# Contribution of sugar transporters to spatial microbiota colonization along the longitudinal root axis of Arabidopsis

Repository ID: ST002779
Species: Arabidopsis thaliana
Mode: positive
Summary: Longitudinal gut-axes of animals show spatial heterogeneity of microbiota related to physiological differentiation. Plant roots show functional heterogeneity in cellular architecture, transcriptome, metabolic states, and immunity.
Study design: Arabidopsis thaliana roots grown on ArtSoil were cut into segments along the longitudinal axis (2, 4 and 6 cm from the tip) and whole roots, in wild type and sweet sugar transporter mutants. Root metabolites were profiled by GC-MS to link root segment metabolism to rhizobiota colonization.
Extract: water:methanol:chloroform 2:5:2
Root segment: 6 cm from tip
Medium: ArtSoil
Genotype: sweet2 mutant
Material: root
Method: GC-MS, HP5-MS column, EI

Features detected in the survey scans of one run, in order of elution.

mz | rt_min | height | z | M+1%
117.0 | 13.52 | 1.0e4 | - | -
394.2 | 13.52 | 9.7e3 | 1 | 43
221.0 | 13.52 | 5.1e3 | - | -
305.1 | 13.52 | 4.0e3 | - | -
306.1 | 13.52 | 2.8e3 | - | -
331.1 | 13.52 | 1.6e3 | - | -
379.1 | 13.52 | 1.4e3 | - | -
225.0 | 13.52 | 1.3e3 | - | -
211.0 | 13.53 | 4.1e3 | - | -
266.0 | 13.53 | 1.7e3 | - | -
373.0 | 13.53 | 1.6e3 | 1 | 41
315.1 | 13.53 | 6.6e3 | 1 | 30
101.0 | 13.53 | 6.5e3 | - | -
445.2 | 13.53 | 5.0e3 | 1 | 43
370.1 | 13.53 | 4.6e3 | 1 | 33
387.1 | 13.53 | 2.8e3 | 1 | 32
341.0 | 13.53 | 2.7e3 | 1 | 25
256.0 | 13.53 | 2.7e3 | - | -
241.0 | 13.53 | 1.7e3 | - | -
314.0 | 13.53 | 1.6e3 | - | -
285.0 | 13.53 | 1.5e3 | 1 | 22
328.0 | 13.53 | 1.8e3 | - | -
72.1 | 13.56 | 6.6e3 | - | -
84.0 | 13.56 | 4.5e3 | - | -
112.0 | 13.56 | 3.8e3 | - | -
183.0 | 13.56 | 1.7e3 | - | -
230.1 | 13.56 | 1.2e4 | - | -
204.1 | 13.56 | 1.0e4 | - | -
301.1 | 13.56 | 1.0e4 | 1 | 33
116.0 | 13.56 | 9.6e3 | - | -
115.0 | 13.56 | 9.5e3 | - | -
273.1 | 13.56 | 9.2e3 | 1 | 26
130.0 | 13.56 | 8.8e3 | - | -
362.2 | 13.56 | 8.7e3 | 1 | 33
132.0 | 13.56 | 7.9e3 | - | -
142.0 | 13.56 | 7.8e3 | - | -
188.1 | 13.56 | 7.1e3 | - | -
76.0 | 13.56 | 6.3e3 | - | -
228.1 | 13.56 | 5.5e3 | - | -
244.1 | 13.56 | 5.3e3 | - | -
113.0 | 13.56 | 4.9e3 | - | -
173.1 | 13.56 | 4.9e3 | - | -
272.1 | 13.56 | 4.8e3 | - | -
154.1 | 13.56 | 4.5e3 | - | -
140.0 | 13.56 | 4.3e3 | - | -
172.0 | 13.56 | 3.7e3 | - | -
159.0 | 13.56 | 3.6e3 | - | -
102.0 | 13.56 | 3.4e3 | - | -
61.0 | 13.56 | 2.9e3 | - | -
86.0 | 13.56 | 2.9e3 | - | -
144.0 | 13.56 | 2.7e3 | - | -
135.0 | 13.56 | 2.4e3 | - | -
214.1 | 13.56 | 2.4e3 | - | -
98.0 | 13.56 | 2.2e3 | - | -
223.0 | 13.56 | 2.1e3 | 1 | 26
118.0 | 13.56 | 2.1e3 | - | -
153.1 | 13.56 | 1.9e3 | - | -
90.0 | 13.56 | 1.8e3 | - | -
167.0 | 13.56 | 1.8e3 | - | -
200.0 | 13.56 | 1.5e3 | - | -
329.0 | 13.56 | 1.4e3 | - | -
82.0 | 13.56 | 1.3e3 | - | -
216.0 | 13.56 | 6.0e3 | - | -
83.0 | 13.56 | 5.4e3 | - | -
344.2 | 13.56 | 5.2e3 | - | -
231.0 | 13.56 | 4.9e3 | - | -
291.1 | 13.56 | 4.2e3 | - | -
174.0 | 13.56 | 2.8e3 | - | -
99.0 | 13.56 | 2.4e3 | - | -
202.1 | 13.56 | 2.4e3 | - | -
91.0 | 13.56 | 2.2e3 | - | -
141.0 | 13.56 | 2.1e3 | - | -
213.0 | 13.56 | 2.1e3 | - | -
259.0 | 13.56 | 2.0e3 | - | -
160.0 | 13.56 | 1.3e3 | - | -
257.1 | 13.57 | 1.1e4 | - | -
129.0 | 13.57 | 1.1e4 | - | -
258.1 | 13.57 | 4.5e3 | - | -
105.0 | 13.57 | 2.7e3 | - | -
81.0 | 13.57 | 1.6e3 | - | -
150.0 | 13.57 | 2.6e3 | - | -
163.0 | 13.57 | 2.4e3 | - | -
66.9 | 13.57 | 1.6e3 | - | -
143.0 | 13.57 | 4.3e3 | - | -
345.1 | 13.57 | 3.3e3 | - | -
119.0 | 13.57 | 2.5e3 | - | -
319.1 | 13.57 | 2.1e3 | - | -
215.0 | 13.57 | 2.0e3 | - | -
151.0 | 13.57 | 1.4e3 | - | -
184.9 | 13.57 | 1.3e3 | - | -
169.0 | 13.58 | 4.7e3 | - | -
243.1 | 13.58 | 4.6e3 | - | -
331.1 | 13.58 | 3.2e3 | - | -
255.0 | 13.58 | 2.4e3 | - | -
318.1 | 13.58 | 2.3e3 | - | -
317.1 | 13.58 | 2.1e3 | - | -
271.0 | 13.58 | 1.8e3 | - | -
177.0 | 13.58 | 1.7e3 | - | -
89.0 | 13.58 | 2.1e3 | - | -
332.0 | 13.58 | 1.3e3 | - | -
253.0 | 13.58 | 5.1e3 | 1 | 25
346.1 | 13.58 | 1.6e3 | - | -
292.1 | 13.62 | 9.1e3 | 1 | 33
333.0 | 13.62 | 2.1e3 | 1 | 35
204.1 | 13.63 | 1.0e4 | - | -
161.0 | 13.64 | 1.8e3 | - | -
247.1 | 13.64 | 5.3e3 | 1 | 22
85.1 | 13.65 | 7.1e3 | - | -
71.1 | 13.66 | 7.3e3 | - | -
141.0 | 13.66 | 1.5e3 | - | -
99.1 | 13.66 | 2.6e3 | - | -
107.0 | 13.68 | 1.7e3 | - | -
317.1 | 13.68 | 6.0e3 | 1 | 31
201.1 | 13.68 | 4.4e3 | 1 | 24
152.0 | 13.68 | 3.0e3 | - | -
251.0 | 13.68 | 2.2e3 | - | -
295.1 | 13.69 | 1.2e4 | 1 | 27
221.0 | 13.69 | 4.1e3 | 1 | 21
66.9 | 13.69 | 2.0e3 | - | -
104.0 | 13.69 | 1.4e3 | - | -
247.1 | 13.69 | 4.9e3 | 1 | 24
220.1 | 13.69 | 1.9e3 | - | -
276.0 | 13.74 | 1.6e3 | - | -
307.1 | 13.75 | 3.5e3 | 1 | 27
305.1 | 13.75 | 3.3e3 | 1 | 31
189.0 | 13.75 | 3.1e3 | - | -
333.1 | 13.75 | 2.6e3 | 1 | 38
277.1 | 13.75 | 2.1e3 | - | -
205.0 | 13.75 | 3.2e3 | - | -
204.0 | 13.78 | 2.6e3 | - | -
175.1 | 13.80 | 1.6e3 | - | -
214.0 | 13.82 | 2.8e3 | - | -
121.0 | 13.82 | 2.6e3 | - | -
120.0 | 13.83 | 2.0e3 | - | -
82.0 | 13.84 | 1.3e3 | - | -
128.0 | 13.84 | 7.3e3 | - | -
244.1 | 13.84 | 6.8e3 | - | -
392.1 | 13.84 | 3.2e3 | - | -
172.0 | 13.84 | 2.7e3 | - | -
245.1 | 13.84 | 2.1e3 | - | -
156.0 | 13.84 | 1.7e3 | - | -
276.1 | 13.84 | 1.5e3 | - | -
186.0 | 13.84 | 1.4e3 | - | -
246.1 | 13.84 | 1.3e3 | - | -
258.1 | 13.85 | 4.0e3 | - | -
302.1 | 13.85 | 2.7e3 | 1 | 31
218.0 | 13.85 | 2.6e3 | - | -
219.0 | 13.85 | 1.6e3 | - | -
259.1 | 13.85 | 1.3e3 | - | -
204.1 | 13.87 | 8.3e3 | - | -
205.0 | 13.87 | 2.4e3 | - | -
281.0 | 13.89 | 1.1e4 | 1 | 30
207.0 | 13.89 | 1.1e4 | 1 | 21
267.0 | 13.89 | 4.1e3 | 1 | 31
295.1 | 13.89 | 3.9e3 | - | -
458.9 | 13.89 | 2.8e3 | 1 | 48
265.0 | 13.89 | 1.6e3 | - | -
431.1 | 13.89 | 1.2e4 | 1 | 32
401.0 | 13.89 | 6.5e3 | 1 | 43
475.0 | 13.89 | 2.8e3 | - | -
326.9 | 13.89 | 2.3e3 | - | -
403.0 | 13.89 | 2.2e3 | - | -
476.0 | 13.89 | 1.6e3 | - | -
415.0 | 13.89 | 1.6e3 | - | -
145.0 | 13.89 | 1.4e3 | - | -
324.9 | 13.89 | 3.3e3 | 1 | 33
296.0 | 13.89 | 1.5e3 | - | -
224.1 | 13.90 | 1.5e3 | - | -
490.1 | 13.91 | 1.3e3 | - | -
118.0 | 13.91 | 3.1e3 | - | -
243.0 | 13.92 | 2.1e3 | - | -
231.0 | 13.92 | 2.0e3 | - | -
202.9 | 13.92 | 1.6e3 | - | -
246.1 | 13.92 | 1.0e4 | 1 | 27
270.1 | 13.92 | 6.9e3 | 1 | 29
130.0 | 13.92 | 6.4e3 | - | -
305.1 | 13.92 | 6.2e3 | 1 | 30
230.1 | 13.92 | 4.8e3 | - | -
360.1 | 13.92 | 3.3e3 | 1 | 39
102.0 | 13.92 | 3.3e3 | - | -
143.0 | 13.92 | 3.0e3 | - | -
218.0 | 13.92 | 2.6e3 | - | -
226.9 | 13.92 | 2.0e3 | - | -
345.1 | 13.92 | 1.8e3 | - | -
315.0 | 13.92 | 1.4e3 | - | -
242.0 | 13.92 | 1.3e3 | - | -
255.0 | 13.93 | 3.5e3 | 1 | 27
299.0 | 13.93 | 3.0e3 | - | -
318.1 | 13.93 | 2.4e3 | - | -
146.1 | 13.94 | 2.9e3 | - | -
140.0 | 13.94 | 1.3e3 | - | -
193.0 | 13.96 | 1.8e3 | - | -
199.1 | 13.97 | 2.3e3 | - | -
206.0 | 13.97 | 2.0e3 | - | -
191.1 | 13.97 | 9.8e3 | 1 | 18
205.1 | 13.97 | 4.8e3 | - | -
142.0 | 13.99 | 1.4e3 | - | -
157.0 | 14.00 | 2.7e3 | - | -
292.1 | 14.00 | 2.2e3 | 1 | 30
219.0 | 14.00 | 2.3e3 | - | -
163.0 | 14.00 | 1.7e3 | - | -
320.0 | 14.00 | 1.7e3 | - | -
230.0 | 14.00 | 1.4e3 | - | -
183.0 | 14.01 | 1.1e4 | - | -
129.0 | 14.01 | 8.0e3 | - | -
221.1 | 14.01 | 7.8e3 | - | -
143.0 | 14.01 | 4.0e3 | - | -
333.1 | 14.01 | 3.9e3 | 1 | 35
115.0 | 14.01 | 3.4e3 | - | -
301.0 | 14.01 | 2.6e3 | 1 | 31
189.0 | 14.01 | 2.6e3 | - | -
190.0 | 14.01 | 2.1e3 | - | -
111.0 | 14.01 | 1.5e3 | - | -
257.1 | 14.01 | 1.1e4 | 1 | 27
305.1 | 14.01 | 9.5e3 | 1 | 32
133.0 | 14.01 | 9.2e3 | - | -
217.1 | 14.01 | 8.8e3 | - | -
231.1 | 14.01 | 5.9e3 | 1 | 25
67.0 | 14.01 | 4.2e3 | - | -
285.0 | 14.01 | 3.9e3 | 1 | 30
319.1 | 14.01 | 3.4e3 | - | -
303.1 | 14.01 | 3.2e3 | 1 | 31
229.1 | 14.01 | 3.1e3 | - | -
215.0 | 14.01 | 3.1e3 | - | -
185.0 | 14.01 | 3.1e3 | - | -
184.0 | 14.01 | 2.7e3 | - | -
170.9 | 14.01 | 1.9e3 | - | -
141.0 | 14.01 | 1.6e3 | - | -
201.0 | 14.01 | 1.3e3 | - | -
222.0 | 14.01 | 2.2e3 | - | -
245.0 | 14.01 | 2.0e3 | - | -
99.0 | 14.01 | 1.8e3 | - | -
135.0 | 14.01 | 1.6e3 | - | -
97.0 | 14.01 | 1.6e3 | - | -
331.0 | 14.01 | 1.5e3 | - | -
266.0 | 14.03 | 1.5e3 | - | -
242.1 | 14.07 | 2.5e3 | - | -
110.0 | 14.07 | 1.4e3 | - | -
160.1 | 14.08 | 1.0e4 | 1 | 17
144.0 | 14.08 | 2.0e3 | - | -
263.1 | 14.08 | 1.3e3 | - | -
132.0 | 14.08 | 8.5e3 | - | -
146.1 | 14.08 | 4.0e3 | - | -
262.1 | 14.08 | 2.7e3 | - | -
116.0 | 14.08 | 2.6e3 | - | -
256.1 | 14.08 | 2.2e3 | - | -
154.0 | 14.08 | 1.7e3 | - | -
187.0 | 14.08 | 1.3e3 | - | -
241.1 | 14.08 | 1.3e3 | - | -
255.0 | 14.08 | 1.3e3 | - | -
130.0 | 14.08 | 4.9e3 | - | -
145.0 | 14.08 | 4.9e3 | - | -
346.2 | 14.08 | 3.9e3 | 1 | 34
201.0 | 14.08 | 1.9e3 | - | -
98.0 | 14.08 | 1.7e3 | - | -
300.2 | 14.08 | 1.6e3 | - | -
129.0 | 14.09 | 7.0e3 | - | -
257.1 | 14.09 | 1.8e3 | - | -
95.0 | 14.09 | 1.3e3 | - | -
204.1 | 14.09 | 6.1e3 | - | -
205.0 | 14.09 | 2.4e3 | - | -
83.0 | 14.09 | 1.3e3 | - | -
218.1 | 14.09 | 4.3e3 | - | -
191.1 | 14.09 | 3.7e3 | - | -
437.2 | 14.09 | 1.6e3 | - | -
331.0 | 14.10 | 1.3e3 | 1 | 31
224.1 | 14.10 | 7.7e3 | 1 | 23
193.0 | 14.10 | 1.8e3 | - | -
209.1 | 14.10 | 7.9e3 | 1 | 24
119.0 | 14.10 | 2.9e3 | - | -
179.0 | 14.10 | 2.6e3 | - | -
178.0 | 14.10 | 1.4e3 | - | -
118.1 | 14.10 | 1.0e4 | - | -
194.0 | 14.11 | 3.0e3 | - | -
231.0 | 14.11 | 2.4e3 | 1 | 23
192.0 | 14.11 | 1.6e3 | - | -
219.1 | 14.11 | 2.9e3 | - | -
189.0 | 14.11 | 2.9e3 | - | -
292.1 | 14.12 | 7.8e3 | 1 | 32
72.1 | 14.12 | 1.6e3 | - | -
220.0 | 14.12 | 1.4e3 | - | -
333.1 | 14.12 | 7.1e3 | 1 | 37
305.1 | 14.12 | 2.6e3 | - | -
277.1 | 14.12 | 1.5e3 | - | -
316.0 | 14.20 | 1.5e3 | - | -
174.0 | 14.21 | 2.1e3 | - | -
379.2 | 14.26 | 3.3e3 | 1 | 41
132.0 | 14.27 | 4.0e3 | - | -
217.1 | 14.27 | 1.2e4 | - | -
191.0 | 14.28 | 6.7e3 | - | -
273.0 | 14.28 | 1.6e3 | - | -
289.0 | 14.28 | 1.4e3 | - | -
176.0 | 14.28 | 6.8e3 | - | -
204.0 | 14.28 | 6.5e3 | - | -
156.0 | 14.28 | 4.8e3 | - | -
115.0 | 14.28 | 3.2e3 | - | -
216.0 | 14.28 | 2.4e3 | - | -
200.0 | 14.28 | 2.3e3 | - | -
184.0 | 14.28 | 1.9e3 | - | -
256.0 | 14.28 | 1.8e3 | - | -
170.0 | 14.28 | 1.7e3 | - | -
201.0 | 14.28 | 1.6e3 | - | -
302.0 | 14.28 | 1.6e3 | - | -
186.0 | 14.28 | 1.5e3 | - | -
242.0 | 14.28 | 1.3e3 | - | -
261.0 | 14.28 | 1.3e3 | - | -
112.0 | 14.28 | 1.3e3 | - | -
103.0 | 14.28 | 1.2e4 | - | -
143.0 | 14.28 | 1.0e4 | 1 | 19
247.1 | 14.28 | 9.0e3 | 1 | 28
130.0 | 14.28 | 6.4e3 | - | -
172.1 | 14.28 | 6.0e3 | - | -
218.1 | 14.28 | 5.2e3 | - | -
205.1 | 14.28 | 5.2e3 | - | -
264.1 | 14.28 | 4.8e3 | 1 | 28
258.0 | 14.28 | 4.5e3 | - | -
214.0 | 14.28 | 4.4e3 | - | -
230.0 | 14.28 | 4.0e3 | - | -
163.0 | 14.28 | 3.5e3 | - | -
113.0 | 14.28 | 3.0e3 | - | -
406.1 | 14.28 | 2.7e3 | 1 | 34
142.0 | 14.28 | 2.7e3 | - | -
228.0 | 14.28 | 2.5e3 | - | -
102.0 | 14.28 | 2.5e3 | - | -
233.0 | 14.28 | 2.5e3 | - | -
135.0 | 14.28 | 2.3e3 | - | -
422.2 | 14.28 | 2.3e3 | 1 | 38
234.0 | 14.28 | 2.2e3 | - | -
229.0 | 14.28 | 2.1e3 | - | -
128.0 | 14.28 | 2.1e3 | - | -
155.0 | 14.28 | 2.0e3 | - | -
104.0 | 14.28 | 1.9e3 | - | -
177.0 | 14.28 | 1.7e3 | - | -
171.0 | 14.28 | 1.6e3 | - | -
206.0 | 14.28 | 1.4e3 | - | -
140.9 | 14.28 | 1.3e3 | - | -
101.0 | 14.29 | 7.8e3 | - | -
189.0 | 14.29 | 7.6e3 | - | -
116.0 | 14.29 | 6.5e3 | - | -
72.1 | 14.29 | 5.8e3 | - | -
232.0 | 14.29 | 4.3e3 | - | -
288.1 | 14.29 | 4.1e3 | - | -
188.0 | 14.29 | 3.8e3 | - | -
244.0 | 14.29 | 3.6e3 | - | -
134.0 | 14.29 | 3.5e3 | - | -
215.0 | 14.29 | 3.0e3 | - | -
272.0 | 14.29 | 3.0e3 | - | -
190.0 | 14.29 | 2.7e3 | - | -
332.0 | 14.29 | 2.5e3 | - | -
83.0 | 14.29 | 2.4e3 | - | -
304.0 | 14.29 | 2.3e3 | - | -
347.1 | 14.29 | 2.2e3 | - | -
99.0 | 14.29 | 2.0e3 | - | -
192.0 | 14.29 | 1.9e3 | - | -
378.1 | 14.29 | 1.8e3 | - | -
160.0 | 14.29 | 1.6e3 | - | -
391.1 | 14.29 | 1.5e3 | - | -
114.0 | 14.29 | 1.5e3 | - | -
226.0 | 14.29 | 1.5e3 | - | -
183.0 | 14.29 | 1.3e3 | - | -
286.0 | 14.29 | 1.3e3 | 1 | 27
169.0 | 14.29 | 1.3e3 | - | -
153.9 | 14.29 | 1.3e3 | - | -
257.0 | 14.29 | 3.6e3 | - | -
331.1 | 14.29 | 1.4e3 | - | -
259.0 | 14.29 | 2.2e3 | - | -
433.1 | 14.30 | 1.8e3 | 1 | 39
275.0 | 14.32 | 1.3e3 | - | -
211.0 | 14.33 | 3.0e3 | 1 | 21
333.1 | 14.33 | 1.4e3 | - | -
271.1 | 14.35 | 2.5e3 | - | -
203.0 | 14.35 | 2.2e3 | - | -
220.0 | 14.35 | 1.6e3 | - | -
335.1 | 14.35 | 6.9e3 | 1 | 28
219.0 | 14.35 | 3.7e3 | - | -
243.1 | 14.35 | 3.4e3 | - | -
192.0 | 14.36 | 1.6e3 | - | -
264.1 | 14.36 | 1.1e4 | 1 | 25
279.1 | 14.36 | 2.5e3 | - | -
281.0 | 14.38 | 3.5e3 | 1 | 24
221.1 | 14.39 | 8.0e3 | 1 | 27
295.1 | 14.39 | 2.8e3 | - | -
159.0 | 14.39 | 2.3e3 | - | -
242.0 | 14.39 | 2.6e3 | - | -
345.1 | 14.39 | 1.9e3 | - | -
307.1 | 14.40 | 1.6e3 | - | -
249.0 | 14.42 | 2.0e3 | - | -
405.1 | 14.43 | 5.4e3 | - | -
156.0 | 14.43 | 3.9e3 | - | -
406.1 | 14.43 | 2.6e3 | - | -
328.0 | 14.43 | 2.4e3 | - | -
327.0 | 14.43 | 6.1e3 | - | -
252.9 | 14.43 | 1.5e3 | - | -
328.9 | 14.43 | 1.3e3 | - | -
343.0 | 14.43 | 1.8e3 | 1 | 32
228.1 | 14.44 | 9.4e3 | 1 | 24
213.1 | 14.44 | 5.0e3 | 1 | 21
71.1 | 14.48 | 5.5e3 | - | -
179.0 | 14.48 | 2.8e3 | - | -
263.1 | 14.48 | 2.6e3 | - | -
